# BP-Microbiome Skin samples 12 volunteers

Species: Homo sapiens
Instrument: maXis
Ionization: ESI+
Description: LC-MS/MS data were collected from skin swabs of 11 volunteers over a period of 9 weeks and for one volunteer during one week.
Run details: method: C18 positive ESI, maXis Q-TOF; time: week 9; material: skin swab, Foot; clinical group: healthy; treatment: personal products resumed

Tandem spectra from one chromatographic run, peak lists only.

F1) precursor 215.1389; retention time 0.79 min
- 215.136(100.0)
- 208.975(50.7)
- 116.071(41.8)
- 195.965(39.6)
- 172.938(36.6)

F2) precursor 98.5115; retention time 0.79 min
- 96.008(100.0)
- 79.017(89.4)

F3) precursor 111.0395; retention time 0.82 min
- 108.022(100.0)
- 88.022(90.0)
- 96.010(62.2)
- 99.011(56.7)

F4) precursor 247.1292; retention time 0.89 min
- 247.126(100.0)
- 201.121(76.0)
- 230.090(55.4)
- 187.112(52.9)
- 155.115(49.6)
- 184.093(48.8)
- 240.935(48.8)
- 129.063(45.5)
- 142.079(43.0)
- 186.020(42.1)

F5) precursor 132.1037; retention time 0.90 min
- 81.912(100.0)
- 113.965(93.6)
- 86.096(90.5)
- 120.024(73.0)
- 114.105(71.4)

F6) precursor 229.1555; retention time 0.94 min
- 229.154(100.0)
- 204.968(15.2)
- 116.071(14.3)
- 207.051(13.9)
- 135.080(12.5)
- 149.064(12.2)
- 86.098(11.2)
- 195.147(10.8)
- 183.147(10.6)
- 211.101(10.2)

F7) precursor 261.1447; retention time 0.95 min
- 243.136(100.0)
- 261.141(71.4)
- 132.102(57.8)
- 219.072(44.9)
- 167.091(39.5)
- 173.127(39.5)
- 182.046(36.1)
- 198.133(36.1)
- 125.096(34.0)
- 223.748(29.2)

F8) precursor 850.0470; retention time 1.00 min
- 808.007(100.0)
- 850.051(66.9)
- 215.973(60.9)
- 635.961(60.9)
- 811.961(58.3)
- 675.988(56.5)
- 779.961(48.7)
- 561.973(46.1)
- 755.779(44.3)
- 809.009(44.3)

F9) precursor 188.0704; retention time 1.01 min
- 188.073(100.0)
- 146.058(34.7)
- 83.087(30.6)
- 99.081(30.6)
- 171.108(29.8)
- 118.065(26.6)
- 144.081(24.2)
- 91.054(21.8)
- 147.057(20.2)
- 142.062(19.8)

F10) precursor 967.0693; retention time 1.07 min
- 922.007(100.0)
- 227.079(43.1)
- 850.762(36.8)
- 804.799(36.2)
- 104.073(33.3)
- 286.111(33.3)
- 458.969(33.3)
- 708.610(33.3)
- 790.986(32.8)
- 413.948(29.9)

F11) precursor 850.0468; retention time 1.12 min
- 807.997(100.0)
- 809.019(51.0)
- 649.107(43.7)
- 675.974(42.4)
- 547.873(41.7)
- 323.038(41.1)
- 155.976(40.4)
- 187.983(39.7)
- 850.049(38.4)
- 610.709(37.7)

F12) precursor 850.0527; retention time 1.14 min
- 850.044(100.0)
- 808.009(96.1)
- 278.927(38.7)
- 808.999(33.5)
- 267.139(31.6)
- 221.944(31.0)
- 501.004(30.3)
- 367.747(27.1)
- 232.921(26.4)
- 447.025(26.4)

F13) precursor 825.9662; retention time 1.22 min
- 825.969(100.0)
- 337.889(43.2)
- 130.076(42.4)
- 468.153(42.4)
- 709.186(40.9)
- 581.925(37.1)
- 152.996(36.4)
- 539.044(35.6)
- 267.922(34.1)
- 369.239(33.3)

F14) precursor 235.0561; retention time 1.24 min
- 235.057(100.0)
- 179.791(66.0)
- 143.076(64.9)
- 100.037(61.9)
- 208.059(55.7)
- 133.068(52.6)
- 166.082(41.2)
- 207.120(41.2)
- 159.044(38.1)
- 213.921(36.1)

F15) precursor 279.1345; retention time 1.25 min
- 149.024(100.0)
- 166.106(88.6)
- 191.080(86.3)
- 178.079(67.1)
- 238.961(62.5)
- 260.991(62.5)
- 279.137(60.2)
- 174.989(59.1)
- 178.100(59.1)
- 121.100(55.7)

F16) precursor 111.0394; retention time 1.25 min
- 87.001(100.0)
- 96.012(88.4)
- 97.027(73.9)
- 99.003(50.7)
- 99.987(44.9)
- 108.974(33.3)

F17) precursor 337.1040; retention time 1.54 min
- 337.101(100.0)
- 223.109(61.0)
- 135.112(39.6)
- 262.126(38.3)
- 114.090(37.0)
- 191.103(36.4)
- 279.056(33.8)
- 307.962(29.9)
- 195.059(29.2)
- 316.915(27.3)

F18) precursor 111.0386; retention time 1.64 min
- 111.038(100.0)
- 97.027(98.5)
- 87.001(94.1)
- 99.013(77.9)
- 98.958(41.2)

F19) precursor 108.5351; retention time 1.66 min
- 98.513(100.0)
- 96.014(57.1)
- 90.950(37.0)
- 98.535(20.8)
- 101.393(17.5)
- 99.836(14.9)
- 100.614(13.6)
- 99.625(10.4)
- 94.518(3.9)

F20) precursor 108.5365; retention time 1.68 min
- 98.512(100.0)
- 96.012(76.5)
- 86.503(53.9)
- 98.204(51.3)
- 97.517(39.1)
- 98.545(29.6)

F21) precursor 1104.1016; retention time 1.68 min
- 183.100(100.0)
- 182.094(16.8)
- 613.902(16.5)
- 423.135(16.2)
- 83.930(15.7)
- 182.969(14.6)
- 162.009(13.2)
- 179.038(13.0)
- 515.863(13.0)
- 1076.982(12.7)

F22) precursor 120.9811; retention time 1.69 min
- 99.530(100.0)
- 108.537(57.3)
- 88.024(54.2)
- 102.973(53.4)
- 84.957(30.5)

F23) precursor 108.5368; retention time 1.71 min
- 96.008(100.0)
- 86.988(85.9)
- 87.005(81.7)
- 90.946(76.1)
- 89.961(49.3)

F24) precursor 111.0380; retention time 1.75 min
- 88.025(100.0)
- 100.011(73.1)
- 87.004(71.1)
- 100.030(69.2)
- 96.010(68.3)
- 99.008(64.4)
- 105.020(55.8)
- 100.120(26.9)
- 99.864(25.0)

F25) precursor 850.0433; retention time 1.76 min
- 807.995(100.0)
- 850.043(32.7)
- 808.993(32.3)
- 319.941(29.5)
- 197.080(27.2)
- 418.149(24.9)
- 847.402(24.0)
- 518.059(23.0)
- 578.004(23.0)
- 645.855(22.6)

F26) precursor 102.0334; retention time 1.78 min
- 79.016(100.0)
- 97.025(27.7)
- 88.026(16.3)

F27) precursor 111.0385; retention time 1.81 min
- 99.015(100.0)
- 87.005(88.1)
- 96.024(82.9)

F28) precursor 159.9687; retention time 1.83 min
- 159.968(100.0)
- 141.957(67.0)
- 97.069(36.3)
- 131.974(32.4)
- 122.157(30.2)
- 113.964(28.0)
- 90.946(25.3)
- 141.090(24.7)
- 115.082(19.8)

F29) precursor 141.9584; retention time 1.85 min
- 84.964(100.0)
- 97.069(89.8)
- 91.027(76.1)
- 132.047(70.5)
- 95.087(60.2)
- 88.947(52.3)
- 113.061(48.9)
- 99.045(46.6)
- 128.855(27.3)

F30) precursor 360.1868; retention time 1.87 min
- 163.076(100.0)
- 235.041(29.3)
- 164.073(28.4)
- 132.104(28.0)
- 203.080(27.6)
- 315.130(27.6)
- 326.660(26.2)
- 133.064(25.8)
- 253.891(24.4)
- 158.081(23.6)

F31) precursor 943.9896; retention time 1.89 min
- 943.992(100.0)
- 656.838(16.0)
- 186.088(13.7)
- 650.186(13.3)
- 797.434(13.1)
- 442.489(12.7)
- 295.032(11.5)
- 529.835(11.0)
- 865.623(11.0)
- 288.010(10.8)

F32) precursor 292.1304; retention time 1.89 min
- 182.080(100.0)
- 247.107(62.8)
- 208.929(55.7)
- 255.894(54.3)
- 139.048(44.3)
- 136.075(42.8)
- 123.039(39.3)
- 101.061(37.9)
- 106.058(37.1)
- 182.907(35.0)

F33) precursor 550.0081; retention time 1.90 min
- 526.991(100.0)
- 286.033(54.2)
- 528.774(43.0)
- 528.006(41.6)
- 527.481(40.1)
- 518.059(39.4)
- 529.995(39.4)
- 322.110(38.7)
- 526.003(38.0)
- 368.853(35.9)

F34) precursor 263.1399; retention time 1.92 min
- 263.139(100.0)
- 245.112(34.1)
- 86.102(31.3)
- 167.109(31.3)
- 162.092(29.6)
- 209.150(27.9)
- 98.070(27.4)
- 235.068(27.4)
- 217.113(26.2)
- 193.084(24.6)

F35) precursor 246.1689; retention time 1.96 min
- 237.075(100.0)
- 157.065(95.8)
- 188.071(91.6)
- 173.124(88.7)
- 132.084(87.4)
- 193.117(81.7)
- 185.075(71.8)
- 146.063(66.2)
- 199.102(62.0)
- 181.052(60.6)

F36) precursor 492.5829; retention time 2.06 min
- 489.278(100.0)
- 86.095(88.0)
- 364.715(62.4)
- 287.953(56.4)
- 116.067(54.9)
- 104.055(53.4)
- 232.103(52.6)
- 337.155(52.6)
- 388.201(52.6)
- 398.182(49.6)

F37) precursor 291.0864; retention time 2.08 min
- 291.086(100.0)
- 139.038(95.6)
- 123.045(72.3)
- 273.249(58.4)
- 165.059(54.7)
- 207.062(54.0)
- 122.071(50.3)
- 155.076(48.9)
- 105.032(47.4)
- 182.078(47.4)

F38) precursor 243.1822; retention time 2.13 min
- 243.182(100.0)
- 207.142(39.6)
- 123.077(36.6)
- 94.066(30.7)
- 199.186(30.2)
- 225.076(30.2)
- 84.079(29.2)
- 210.036(27.2)
- 132.102(26.2)
- 102.087(25.7)

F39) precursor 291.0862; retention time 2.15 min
- 139.038(100.0)
- 264.077(72.6)
- 291.086(72.6)
- 120.080(54.3)
- 165.055(52.9)
- 119.087(32.2)
- 123.041(32.2)
- 257.059(31.7)
- 130.047(30.8)
- 214.066(30.8)

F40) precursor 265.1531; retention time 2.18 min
- 166.087(100.0)
- 245.134(79.8)
- 121.087(69.7)
- 129.101(65.2)
- 115.078(62.9)
- 120.076(62.9)
- 127.045(60.7)
- 248.122(60.7)
- 191.106(56.2)
- 218.072(56.2)

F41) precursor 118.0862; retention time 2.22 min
- 118.086(100.0)
- 98.952(9.2)

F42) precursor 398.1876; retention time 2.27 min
- 398.192(100.0)
- 167.071(72.7)
- 235.084(62.5)
- 203.123(58.6)
- 212.105(51.6)
- 355.196(49.2)
- 363.251(48.4)
- 156.078(47.7)
- 316.126(46.9)
- 344.200(46.9)

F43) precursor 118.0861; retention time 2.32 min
- 118.087(100.0)
- 98.954(13.9)

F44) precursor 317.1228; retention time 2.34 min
- 159.111(100.0)
- 149.055(63.4)
- 194.116(61.0)
- 91.041(48.8)
- 227.092(48.8)
- 198.084(45.9)
- 86.096(44.8)
- 182.059(44.2)
- 87.055(41.9)
- 135.048(41.3)

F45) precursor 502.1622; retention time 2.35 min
- 502.156(100.0)
- 301.090(49.7)
- 267.122(24.0)
- 187.087(23.0)
- 173.127(22.0)
- 245.069(22.0)
- 499.710(22.0)
- 317.078(20.7)
- 407.286(20.3)
- 95.013(19.7)

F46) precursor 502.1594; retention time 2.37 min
- 502.160(100.0)
- 120.078(16.0)
- 486.353(16.0)
- 147.127(15.3)
- 166.134(14.6)
- 214.098(14.2)
- 350.139(13.9)
- 367.667(13.9)
- 272.133(13.3)
- 277.071(13.0)

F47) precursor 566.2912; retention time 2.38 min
- 566.296(100.0)
- 403.234(41.0)
- 326.190(38.7)
- 115.084(25.1)
- 378.696(25.1)
- 130.054(24.7)
- 487.797(24.7)
- 431.076(24.4)
- 303.092(23.6)
- 399.202(23.6)

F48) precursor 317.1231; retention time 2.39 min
- 194.053(100.0)
- 183.101(91.7)
- 273.167(83.5)
- 167.074(67.9)
- 102.057(65.1)
- 151.042(63.3)
- 182.067(61.5)
- 86.095(60.5)
- 195.067(52.3)
- 247.893(52.3)

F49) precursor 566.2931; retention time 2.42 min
- 566.301(100.0)
- 375.103(49.4)
- 385.172(43.5)
- 338.683(42.3)
- 267.126(39.9)
- 509.929(39.9)
- 501.186(37.5)
- 563.699(36.9)
- 323.113(36.3)
- 277.140(35.7)

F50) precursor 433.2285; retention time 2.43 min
- 231.170(100.0)
- 284.126(64.6)
- 231.210(48.6)
- 110.069(47.2)
- 302.129(44.4)
- 301.142(43.1)
- 127.038(41.7)
- 414.268(41.7)
- 175.068(41.0)
- 183.104(40.3)

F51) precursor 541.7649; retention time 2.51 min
- 283.148(100.0)
- 284.110(68.8)
- 532.951(53.6)
- 519.264(49.3)
- 519.037(48.6)
- 205.082(47.8)
- 313.101(47.1)
- 151.073(46.4)
- 174.083(45.7)
- 265.138(44.9)

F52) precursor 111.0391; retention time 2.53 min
- 99.016(100.0)
- 105.014(89.6)
- 97.027(79.2)
- 96.010(77.9)
- 87.005(71.4)

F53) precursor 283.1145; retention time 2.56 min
- 283.115(100.0)
- 265.135(62.0)
- 268.076(60.7)
- 252.092(29.3)
- 251.083(27.1)
- 139.116(26.2)
- 175.110(26.2)
- 247.077(24.9)
- 133.084(23.6)
- 202.016(22.3)

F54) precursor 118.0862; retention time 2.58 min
- 118.088(100.0)
- 100.999(35.8)
- 100.023(26.5)
- 114.958(23.0)
- 101.049(10.3)

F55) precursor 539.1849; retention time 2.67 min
- 539.185(100.0)
- 453.546(26.5)
- 527.988(26.5)
- 247.171(24.4)
- 163.073(22.2)
- 403.687(22.2)
- 159.117(20.7)
- 113.090(20.4)
- 158.113(20.4)
- 238.114(20.4)

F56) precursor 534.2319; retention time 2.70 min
- 137.059(100.0)
- 271.099(75.2)
- 211.078(43.2)
- 315.136(38.8)
- 265.115(36.9)
- 327.124(35.0)
- 303.132(33.0)
- 279.173(32.5)
- 193.083(31.5)
- 409.133(31.5)

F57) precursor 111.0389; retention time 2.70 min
- 87.003(100.0)
- 99.017(49.7)
- 108.020(45.5)
- 74.973(44.1)
- 79.026(26.6)
- 76.063(4.2)

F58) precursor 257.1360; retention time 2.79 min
- 257.135(100.0)
- 163.074(22.1)
- 239.090(20.9)
- 211.130(19.4)
- 231.059(18.8)
- 137.023(17.9)
- 185.132(17.7)
- 194.088(17.7)
- 164.080(17.4)
- 149.094(16.2)

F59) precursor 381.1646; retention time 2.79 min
- 381.166(100.0)
- 139.051(65.4)
- 166.947(33.6)
- 222.077(33.2)
- 93.047(32.7)
- 121.041(32.3)
- 232.224(32.3)
- 283.143(30.9)
- 87.056(30.0)
- 278.058(30.0)

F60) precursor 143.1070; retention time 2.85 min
- 97.031(100.0)
- 97.104(95.7)
- 102.030(91.4)
- 111.037(84.3)
- 106.962(62.8)
- 125.983(32.9)
- 125.096(18.6)

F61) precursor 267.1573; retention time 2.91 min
- 260.738(100.0)
- 183.018(97.1)
- 204.903(97.1)
- 267.155(97.1)
- 203.023(95.7)
- 113.067(94.3)
- 251.185(92.9)
- 237.029(90.0)
- 201.054(85.7)
- 121.080(84.3)

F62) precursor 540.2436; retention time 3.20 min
- 221.119(100.0)
- 181.049(94.8)
- 351.181(83.0)
- 178.092(76.3)
- 331.156(70.4)
- 163.076(69.6)
- 350.151(66.7)
- 343.097(61.5)
- 271.098(57.8)
- 285.114(54.8)

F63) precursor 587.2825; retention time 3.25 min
- 377.184(100.0)
- 181.049(65.4)
- 167.068(48.7)
- 249.122(42.2)
- 124.941(41.1)
- 212.930(34.6)
- 297.157(34.6)
- 355.211(34.1)
- 219.101(33.5)
- 356.197(33.5)

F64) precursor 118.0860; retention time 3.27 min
- 118.088(100.0)
- 92.049(24.0)
- 106.439(6.3)
- 93.575(2.5)

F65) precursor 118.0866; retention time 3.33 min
- 118.087(100.0)
- 117.964(14.8)
- 118.011(14.3)
- 116.971(12.9)

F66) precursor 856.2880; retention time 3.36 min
- 181.049(100.0)
- 185.076(42.1)
- 301.101(37.7)
- 586.149(36.1)
- 533.057(35.5)
- 110.069(34.4)
- 674.079(34.4)
- 151.040(33.9)
- 335.115(33.9)
- 371.957(33.3)

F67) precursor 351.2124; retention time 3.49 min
- 351.214(100.0)
- 293.144(28.0)
- 183.225(14.8)
- 250.133(14.6)
- 114.092(13.9)
- 234.091(13.0)
- 137.098(12.6)
- 340.320(12.6)
- 230.163(12.4)
- 349.242(12.1)

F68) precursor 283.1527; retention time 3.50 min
- 182.091(100.0)
- 135.080(82.7)
- 155.066(76.5)
- 173.098(71.6)
- 111.078(66.7)
- 267.155(64.2)
- 149.070(62.9)
- 268.163(62.9)
- 167.140(61.7)
- 241.111(61.7)

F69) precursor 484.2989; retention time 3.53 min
- 484.300(100.0)
- 156.073(39.2)
- 207.062(36.0)
- 211.075(32.9)
- 231.056(28.4)
- 177.128(27.0)
- 201.090(27.0)
- 262.136(26.6)
- 269.118(26.6)
- 183.028(26.1)

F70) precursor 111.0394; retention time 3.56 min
- 88.024(100.0)
- 96.006(39.9)
- 100.031(39.9)
- 108.016(39.9)
- 99.010(38.7)
- 97.006(35.8)
- 74.971(34.7)
- 87.005(34.1)
- 97.027(33.5)
- 79.016(28.9)

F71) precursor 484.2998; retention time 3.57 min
- 484.304(100.0)
- 361.197(48.0)
- 372.014(37.1)
- 233.082(35.2)
- 431.238(34.6)
- 465.221(32.2)
- 421.089(31.7)
- 145.068(31.2)
- 215.117(31.2)
- 467.247(31.2)

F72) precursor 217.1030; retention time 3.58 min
- 217.104(100.0)
- 160.084(53.2)
- 183.139(50.4)
- 183.107(49.6)
- 182.120(46.9)
- 105.071(44.1)
- 119.081(43.2)
- 97.100(41.4)
- 133.061(38.7)
- 154.127(36.9)

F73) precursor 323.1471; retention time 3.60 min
- 323.146(100.0)
- 265.095(10.7)
- 181.046(10.0)
- 306.947(9.7)
- 169.163(9.4)
- 250.152(8.9)
- 156.073(8.3)
- 78.035(8.2)
- 241.142(8.2)
- 308.220(8.0)

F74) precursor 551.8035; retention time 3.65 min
- 253.135(100.0)
- 132.101(94.6)
- 431.142(81.1)
- 194.067(79.3)
- 226.116(78.4)
- 353.106(77.5)
- 309.111(74.8)
- 299.189(61.3)
- 128.075(60.4)
- 187.104(60.4)

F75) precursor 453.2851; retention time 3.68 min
- 453.281(100.0)
- 435.282(73.9)
- 451.268(68.1)
- 225.073(48.6)
- 399.107(47.8)
- 437.664(45.7)
- 211.098(44.9)
- 259.110(42.0)
- 419.265(41.3)
- 438.138(40.6)

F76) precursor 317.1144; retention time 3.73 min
- 317.112(100.0)
- 249.025(87.9)
- 185.043(86.1)
- 299.146(68.5)
- 149.063(66.7)
- 194.044(65.7)
- 217.198(59.3)
- 159.007(56.5)
- 97.096(55.6)
- 190.132(55.6)

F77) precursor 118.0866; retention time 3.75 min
- 118.086(100.0)
- 91.054(10.8)

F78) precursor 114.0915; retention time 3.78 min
- 114.091(100.0)
- 114.139(33.3)
- 114.494(15.1)

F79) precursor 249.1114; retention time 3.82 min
- 222.946(100.0)
- 231.056(94.2)
- 134.100(89.9)
- 221.109(89.9)
- 195.036(85.5)
- 170.929(75.4)
- 105.065(66.7)
- 107.084(65.2)
- 179.072(60.9)
- 159.115(40.6)

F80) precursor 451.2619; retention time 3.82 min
- 451.268(100.0)
- 449.258(61.5)
- 449.192(42.6)
- 253.065(34.9)
- 289.199(32.8)
- 433.250(32.3)
- 435.289(31.8)
- 109.101(31.3)
- 231.183(31.3)
- 404.254(31.3)

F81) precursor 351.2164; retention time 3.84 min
- 89.058(100.0)
- 107.082(98.6)
- 238.071(95.8)
- 237.133(91.6)
- 137.074(87.5)
- 247.099(86.1)
- 265.060(84.7)
- 327.074(80.6)
- 280.146(79.2)
- 179.139(77.8)

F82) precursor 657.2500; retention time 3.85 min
- 181.049(100.0)
- 181.079(43.2)
- 655.297(37.2)
- 380.253(35.0)
- 538.210(35.0)
- 482.228(32.8)
- 187.120(31.2)
- 279.086(31.2)
- 641.220(30.6)
- 328.139(30.1)

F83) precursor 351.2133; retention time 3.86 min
- 351.212(100.0)
- 151.040(32.4)
- 326.032(22.5)
- 144.074(20.4)
- 333.243(19.1)
- 217.081(17.9)
- 349.134(17.9)
- 349.190(16.1)
- 267.119(15.7)
- 173.059(15.4)

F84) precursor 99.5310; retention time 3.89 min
- 99.004(100.0)
- 99.053(47.3)
- 98.920(42.0)
- 99.401(19.6)

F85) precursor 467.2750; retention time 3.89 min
- 467.275(100.0)
- 465.255(74.7)
- 227.136(43.7)
- 195.064(32.7)
- 447.239(31.4)
- 159.115(29.2)
- 410.247(29.2)
- 449.265(28.8)
- 339.217(28.4)
- 348.180(27.5)

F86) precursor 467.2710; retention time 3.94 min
- 467.270(100.0)
- 139.050(38.5)
- 318.229(27.5)
- 369.025(27.1)
- 235.895(26.7)
- 139.004(25.6)
- 131.094(24.9)
- 255.176(24.9)
- 283.216(22.7)
- 89.062(20.9)

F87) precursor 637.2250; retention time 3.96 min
- 637.226(100.0)
- 408.281(52.9)
- 635.346(52.2)
- 241.094(49.3)
- 179.107(46.4)
- 275.092(46.4)
- 617.261(46.4)
- 634.423(43.5)
- 365.190(42.7)
- 533.305(42.7)

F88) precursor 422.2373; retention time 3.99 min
- 213.116(100.0)
- 217.102(68.8)
- 261.130(61.1)
- 217.148(53.5)
- 209.075(49.7)
- 227.126(49.7)
- 388.201(45.8)
- 123.083(44.6)
- 257.187(44.6)
- 247.252(40.8)

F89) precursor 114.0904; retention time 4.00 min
- 114.092(100.0)
- 114.454(7.6)

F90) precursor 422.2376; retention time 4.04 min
- 387.201(100.0)
- 385.221(91.8)
- 227.129(81.2)
- 245.136(66.4)
- 331.123(55.8)
- 241.966(51.7)
- 142.119(50.8)
- 405.250(50.8)
- 387.242(50.0)
- 352.209(49.2)

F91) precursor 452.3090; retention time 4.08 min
- 452.313(100.0)
- 119.087(26.6)
- 129.097(26.3)
- 293.219(23.1)
- 97.104(22.5)
- 336.160(21.8)
- 259.145(20.6)
- 173.150(20.3)
- 371.293(20.3)
- 211.139(19.9)

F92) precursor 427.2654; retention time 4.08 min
- 427.271(100.0)
- 425.298(42.6)
- 410.280(35.7)
- 161.101(33.6)
- 166.103(32.3)
- 150.064(28.1)
- 407.103(27.7)
- 179.102(26.8)
- 254.088(26.4)
- 391.247(26.4)

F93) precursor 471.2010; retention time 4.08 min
- 309.145(100.0)
- 162.067(42.7)
- 310.148(40.9)
- 235.078(32.7)
- 151.113(32.3)
- 469.238(30.9)
- 294.132(30.4)
- 232.082(29.1)
- 161.056(27.3)
- 163.074(27.3)

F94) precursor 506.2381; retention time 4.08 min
- 309.151(100.0)
- 310.157(29.1)
- 503.276(25.3)
- 124.078(24.9)
- 440.271(24.9)
- 330.169(23.0)
- 424.240(23.0)
- 471.203(23.0)
- 133.068(22.6)
- 473.239(21.5)

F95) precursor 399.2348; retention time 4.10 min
- 167.070(100.0)
- 397.175(78.4)
- 185.057(52.8)
- 144.103(52.0)
- 183.107(51.2)
- 127.108(48.0)
- 383.201(46.4)
- 311.082(44.0)
- 179.077(43.2)
- 199.133(43.2)

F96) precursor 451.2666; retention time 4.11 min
- 451.269(100.0)
- 449.242(66.3)
- 139.081(43.5)
- 416.233(42.0)
- 448.754(41.5)
- 125.098(40.4)
- 337.101(37.8)
- 358.132(37.8)
- 106.105(36.3)
- 187.142(34.7)

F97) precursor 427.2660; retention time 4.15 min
- 427.266(100.0)
- 165.108(45.2)
- 292.209(43.5)
- 95.089(39.9)
- 264.113(36.3)
- 267.119(35.7)
- 373.238(34.5)
- 416.139(34.5)
- 385.161(33.9)
- 413.273(33.3)

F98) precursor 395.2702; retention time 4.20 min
- 118.086(100.0)
- 155.083(21.2)
- 377.199(20.4)
- 125.094(19.7)
- 141.135(19.3)
- 193.098(19.3)
- 282.898(19.3)
- 251.121(19.0)
- 336.214(18.6)
- 209.113(17.9)

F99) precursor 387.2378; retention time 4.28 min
- 333.194(100.0)
- 351.227(100.0)
- 275.970(80.8)
- 189.109(78.8)
- 370.868(76.6)
- 107.084(72.4)
- 231.102(70.2)
- 208.814(68.1)
- 235.099(67.1)
- 199.069(64.9)

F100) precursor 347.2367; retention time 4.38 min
- 189.124(100.0)
- 256.929(100.0)
- 343.220(86.6)
- 94.062(85.1)
- 157.080(83.6)
- 316.126(82.1)
- 237.148(79.1)
- 205.105(77.6)
- 121.100(74.6)
- 259.170(74.6)

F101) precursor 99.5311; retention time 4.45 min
- 88.022(100.0)
- 96.012(65.6)
- 99.530(50.4)

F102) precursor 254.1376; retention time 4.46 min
- 163.075(100.0)
- 245.112(37.5)
- 165.095(33.5)
- 239.139(33.5)
- 237.133(32.4)
- 133.100(30.7)
- 121.065(29.0)
- 195.084(28.4)
- 209.145(27.3)
- 235.208(26.1)

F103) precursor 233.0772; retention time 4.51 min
- 217.144(100.0)
- 223.106(71.0)
- 173.085(66.7)
- 217.122(64.9)
- 215.059(57.9)
- 127.038(46.5)
- 159.105(46.5)
- 157.122(43.8)
- 157.082(43.0)
- 115.110(39.5)

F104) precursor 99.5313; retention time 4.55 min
- 90.524(100.0)
- 99.533(95.9)
- 79.016(93.2)
- 97.026(39.7)
- 78.850(8.2)

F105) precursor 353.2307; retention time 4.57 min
- 353.232(100.0)
- 351.219(35.5)
- 115.112(19.0)
- 285.063(18.4)
- 177.120(16.2)
- 193.120(16.2)
- 275.155(16.2)
- 314.207(15.6)
- 199.150(15.2)
- 295.159(15.2)

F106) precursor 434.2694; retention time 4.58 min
- 125.097(100.0)
- 105.069(85.6)
- 149.029(71.1)
- 415.268(71.1)
- 252.121(69.9)
- 81.070(68.7)
- 227.130(68.7)
- 245.143(68.7)
- 357.256(68.7)
- 417.296(68.7)

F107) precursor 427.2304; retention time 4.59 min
- 427.228(100.0)
- 324.945(27.4)
- 298.196(26.2)
- 203.145(25.4)
- 265.109(25.0)
- 362.846(23.4)
- 297.075(22.6)
- 101.057(21.8)
- 149.056(21.8)
- 375.255(21.8)

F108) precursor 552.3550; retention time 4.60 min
- 552.359(100.0)
- 549.337(80.8)
- 290.209(78.3)
- 526.998(58.3)
- 536.337(53.3)
- 277.939(52.5)
- 497.287(51.7)
- 315.159(47.5)
- 397.259(45.8)
- 518.204(45.8)

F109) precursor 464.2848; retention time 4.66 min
- 245.140(100.0)
- 429.243(65.8)
- 354.182(63.1)
- 387.302(58.8)
- 153.097(55.3)
- 447.198(55.3)
- 125.097(54.4)
- 433.201(54.4)
- 109.064(53.5)
- 133.066(53.5)

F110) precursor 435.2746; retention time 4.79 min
- 435.272(100.0)
- 399.235(51.4)
- 333.207(45.2)
- 343.198(43.1)
- 181.119(42.5)
- 241.151(41.1)
- 263.235(41.1)
- 341.084(40.4)
- 139.062(39.0)
- 245.138(39.0)

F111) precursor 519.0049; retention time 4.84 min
- 221.136(100.0)
- 298.189(95.9)
- 495.290(88.9)
- 507.499(87.5)
- 110.102(84.8)
- 140.067(84.8)
- 507.997(80.6)
- 363.172(79.2)
- 443.314(79.2)
- 205.125(77.8)

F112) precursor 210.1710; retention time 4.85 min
- 100.099(100.0)
- 165.145(37.6)
- 181.127(36.5)
- 175.097(33.2)
- 133.104(32.6)
- 193.126(31.5)
- 97.028(29.3)
- 181.087(24.9)
- 151.111(24.3)
- 193.104(24.3)

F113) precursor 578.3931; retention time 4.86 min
- 265.109(100.0)
- 427.214(98.5)
- 209.150(87.8)
- 445.211(87.8)
- 397.893(86.3)
- 391.145(84.8)
- 396.178(83.3)
- 167.076(81.8)
- 315.092(80.3)
- 385.239(80.3)

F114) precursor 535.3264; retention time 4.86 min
- 535.324(100.0)
- 321.122(92.5)
- 513.104(92.5)
- 171.119(87.5)
- 294.156(81.2)
- 467.324(78.8)
- 350.119(75.0)
- 177.109(73.8)
- 344.234(72.5)
- 421.163(72.5)

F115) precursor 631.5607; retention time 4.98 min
- 316.286(100.0)
- 280.263(72.2)
- 317.290(37.3)
- 250.251(19.7)
- 316.360(17.4)
- 97.071(17.2)
- 280.323(16.5)
- 474.243(16.5)
- 605.827(15.4)
- 249.153(14.7)

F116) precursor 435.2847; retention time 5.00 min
- 435.287(100.0)
- 139.049(42.2)
- 157.088(17.7)
- 433.300(16.9)
- 417.270(16.0)
- 246.197(13.2)
- 211.145(12.1)
- 163.152(11.9)
- 135.124(11.2)
- 123.114(11.0)

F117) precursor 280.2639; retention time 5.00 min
- 97.104(100.0)
- 124.996(55.1)
- 112.076(50.8)
- 151.114(50.0)
- 255.065(50.0)
- 139.113(47.5)
- 107.074(45.8)
- 81.066(44.1)
- 175.152(42.4)
- 265.105(39.8)

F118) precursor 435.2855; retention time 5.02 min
- 435.282(100.0)
- 83.103(74.3)
- 121.103(73.4)
- 140.074(61.5)
- 149.029(55.0)
- 177.094(54.2)
- 299.169(54.2)
- 433.222(54.2)
- 421.257(53.2)
- 298.306(52.3)
